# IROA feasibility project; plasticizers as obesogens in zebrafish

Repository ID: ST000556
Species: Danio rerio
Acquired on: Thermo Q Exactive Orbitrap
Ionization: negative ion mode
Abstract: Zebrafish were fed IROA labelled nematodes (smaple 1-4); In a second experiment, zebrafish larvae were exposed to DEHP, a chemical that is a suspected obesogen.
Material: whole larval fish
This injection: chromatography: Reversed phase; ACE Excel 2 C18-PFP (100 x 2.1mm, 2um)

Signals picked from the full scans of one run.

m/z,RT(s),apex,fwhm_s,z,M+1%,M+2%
89.991,139,6.9e5,4,-,-,-
72.992,143,1.7e5,15,-,-,-
88.965,143,1.5e5,15,-,-,-
89.991,144,6.5e5,5,-,-,-
151.026,147,7.8e5,4,-,-,-
89.075,148,1.5e5,2,-,-,-
88.982,149,1.8e5,2,-,-,-
89.075,150,1.5e5,2,-,-,-
90.992,152,2.7e5,46,-,-,-
89.009,156,1.5e5,45,-,-,-
88.965,156,1.6e5,19,-,-,-
72.992,156,1.7e5,6,-,-,-
88.983,157,1.9e5,2,-,-,-
89.075,158,1.7e5,2,-,-,-
88.899,159,1.5e5,1,-,-,-
72.992,163,1.7e5,1,-,-,-
72.992,164,1.6e5,2,-,-,-
89.075,165,1.5e5,2,-,-,-
289.068,167,2.1e5,4,1,11,-
243.061,167,3.4e5,4,1,11,-
72.992,170,1.7e5,3,-,-,-
88.965,172,1.5e5,10,-,-,-
72.992,173,1.7e5,3,-,-,-
89.991,174,7.1e5,36,-,-,-
90.992,177,2.7e5,15,-,-,-
88.899,177,1.5e5,2,-,-,-
89.075,178,1.7e5,2,-,-,-
89.075,183,1.8e5,3,-,-,-
72.992,187,1.7e5,7,-,-,-
180.052,187,1.4e5,5,1,6,-
89.075,194,1.6e5,1,-,-,-
320.063,194,6.3e5,5,1,12,-
302.051,194,1.8e5,5,1,14,-
88.965,195,1.5e5,42,-,-,-
89.010,200,1.5e5,53,-,-,-
89.075,202,1.5e5,4,-,-,-
72.992,203,1.6e5,3,-,-,-
248.054,204,1.9e5,5,1,11,-
180.066,205,9.5e5,5,1,10,-
186.087,205,7.0e5,5,-,-,-
220.939,205,4.8e5,231,1,7,-
72.992,206,1.6e5,6,-,-,-
89.991,206,7.8e5,24,-,-,-
89.991,210,6.7e5,2,-,-,-
72.992,212,1.5e5,2,-,-,-
88.983,213,2.1e5,5,-,-,-
89.075,215,1.7e5,2,-,-,-
180.052,216,2.3e5,5,-,-,-
178.037,216,5.3e5,5,1,3,-
218.946,218,2.3e5,369,-,-,-
72.992,222,1.6e5,12,-,-,-
88.983,223,1.8e5,2,-,-,-
89.075,223,1.8e5,2,-,-,-
72.992,225,1.5e5,3,-,-,-
90.992,227,2.8e5,34,-,-,-
88.983,227,1.9e5,2,-,-,-
72.992,228,1.5e5,4,-,-,-
88.988,234,3.3e7,333,-,-,-
90.992,234,2.9e5,33,-,-,-
262.935,235,2.3e5,253,-,-,-
72.992,236,1.7e5,7,-,-,-
72.992,239,1.6e5,2,-,-,-
72.992,241,1.5e5,5,-,-,-
306.926,244,5.3e5,324,-,-,-
72.992,246,1.6e5,2,-,-,-
72.992,247,1.4e5,1,-,-,-
88.965,247,1.5e5,10,-,-,-
89.075,249,1.8e5,2,-,-,-
88.899,249,1.6e5,1,-,-,-
72.992,251,1.5e5,5,-,-,-
89.009,251,1.5e5,32,-,-,-
72.992,253,1.4e5,4,-,-,-
88.965,253,1.5e5,11,-,-,-
90.992,261,2.7e5,16,-,-,-
88.966,262,1.5e5,9,-,-,-
312.942,263,1.6e5,261,-,-,-
72.992,264,1.7e5,14,-,-,-
88.965,265,1.4e5,2,-,-,-
88.983,270,2.3e5,2,-,-,-
72.992,273,1.6e5,15,-,-,-
89.075,278,1.5e5,2,-,-,-
88.983,281,2.0e5,2,-,-,-
228.959,281,2.0e5,246,-,-,-
89.075,284,1.6e5,2,-,-,-
172.940,284,1.4e5,278,-,-,-
156.975,286,3.6e5,373,-,-,-
89.010,286,1.5e5,51,-,-,-
72.992,288,1.5e5,9,-,-,-
89.075,294,1.6e5,2,-,-,-
90.992,294,2.8e5,31,-,-,-
72.992,296,1.4e5,1,-,-,-
89.991,298,7.4e5,107,-,-,-
89.075,298,1.5e5,1,-,-,-
88.965,298,1.5e5,7,-,-,-
72.992,305,1.5e5,5,-,-,-
88.965,306,1.5e5,13,-,-,-
89.075,308,1.8e5,1,-,-,-
72.992,308,1.5e5,1,-,-,-
72.992,314,1.6e5,3,-,-,-
89.075,316,1.7e5,1,-,-,-
88.899,316,1.6e5,2,-,-,-
89.075,320,1.8e5,1,-,-,-
89.076,320,1.5e5,1,-,-,-
342.070,321,3.5e5,7,-,-,-
252.074,322,1.0e6,7,1,11,1
89.991,324,7.1e5,11,-,-,-
88.965,327,1.5e5,18,-,-,-
89.075,328,1.6e5,1,-,-,-
88.983,330,2.3e5,5,-,-,-
90.992,330,3.0e5,53,1,3,-
89.991,335,7.2e5,45,-,-,-
89.075,336,1.5e5,3,-,-,-
88.003,343,2.0e5,10,-,-,-
88.003,347,2.9e5,5,-,-,-
267.074,366,4.3e6,2,1,11,1
357.067,366,4.6e5,2,1,16,1
335.060,366,3.5e5,2,1,15,-
103.003,367,2.3e5,63,-,-,-
100.004,367,7.5e5,78,1,4,-
85.004,369,5.8e5,104,-,-,-
72.992,371,4.4e5,76,-,-,-
328.089,374,1.5e5,2,1,14,-
282.084,374,8.5e5,2,1,10,2
372.080,374,1.9e5,2,1,17,-
130.014,376,2.8e5,70,-,-,-
170.092,377,1.5e6,3,1,3,-
164.072,377,1.1e6,3,1,10,-
238.079,377,2.7e5,3,1,5,-
232.059,377,2.0e5,3,1,13,-
251.079,382,3.7e5,2,1,11,-
89.991,385,3.4e5,36,-,-,-
266.089,385,2.1e5,2,1,11,-
173.046,388,1.8e5,2,1,8,-
634.106,392,1.6e5,2,1,30,7
218.104,397,1.5e5,2,1,9,-
88.003,398,6.9e5,107,-,-,-
287.088,398,7.6e5,2,1,12,2
241.082,398,3.7e5,2,1,11,-
277.059,398,1.9e5,2,1,11,34
84.008,401,3.1e5,92,1,5,5
242.114,403,3.2e5,2,-,-,-
234.096,403,1.5e5,2,1,17,-
143.071,405,1.7e5,2,1,10,-
234.096,407,1.8e5,2,1,17,-
242.114,407,3.8e5,2,-,-,-
157.051,409,1.6e5,2,1,8,-
113.035,415,1.6e5,97,-,-,-
234.062,416,2.8e5,2,-,-,-
141.030,417,1.8e5,87,1,6,-
236.079,417,8.8e5,2,-,-,-
238.094,417,2.4e5,2,1,10,-
294.084,420,1.2e6,2,1,12,2
234.062,420,3.2e5,2,-,-,-
362.072,420,1.6e5,2,1,14,-
145.051,423,7.5e5,2,1,7,1
83.024,435,4.7e5,104,-,-,-
132.868,442,3.1e5,5,-,-,-
134.865,442,3.1e5,5,-,-,-
296.100,444,2.1e5,2,1,15,-
294.084,444,2.5e7,2,1,13,1
589.173,444,2.1e6,1,1,34,9
362.072,444,1.5e6,2,1,15,-
384.078,444,1.3e6,2,1,19,-
611.159,444,3.9e5,2,1,33,7
424.041,444,3.4e5,2,1,17,2
330.061,444,2.3e5,2,1,14,36
235.071,444,1.8e5,2,1,12,-
408.076,444,1.5e5,2,1,16,-
406.061,444,1.7e5,2,1,22,-
85.004,446,3.8e5,65,-,-,-
242.943,448,2.2e5,14,-,-,-
157.051,453,2.2e5,2,1,6,-
106.041,454,2.3e5,97,-,-,-
292.068,455,3.8e5,2,-,-,-
174.956,457,1.9e6,93,-,-,-
274.089,459,8.8e5,3,1,21,2
435.193,459,2.8e5,2,1,37,9
206.101,459,1.2e7,2,1,17,-
413.209,459,5.5e5,2,1,40,10
205.095,459,4.2e5,2,-,-,-
420.225,459,2.8e5,2,-,-,-
215.116,459,1.8e5,2,-,-,-
214.119,459,2.7e7,2,1,0,-
429.244,459,2.5e6,2,1,3,1
213.117,459,2.3e6,2,-,-,-
421.227,459,2.2e6,2,1,20,3
203.082,459,1.3e6,2,1,12,-
443.211,459,1.0e6,2,1,20,3
428.242,459,4.3e5,2,-,-,-
260.125,459,2.6e5,2,-,-,-
418.209,459,2.2e5,2,1,20,-
250.095,459,2.2e5,2,-,-,-
281.103,459,1.9e5,3,-,-,-
122.036,459,1.7e5,63,-,-,-
124.077,459,1.5e5,2,-,-,-
451.229,460,1.2e6,2,1,2,1
450.226,460,2.2e5,2,-,-,-
513.198,460,1.5e5,2,-,-,-
282.107,460,1.9e6,3,-,-,-
165.019,460,2.0e5,2,1,5,-
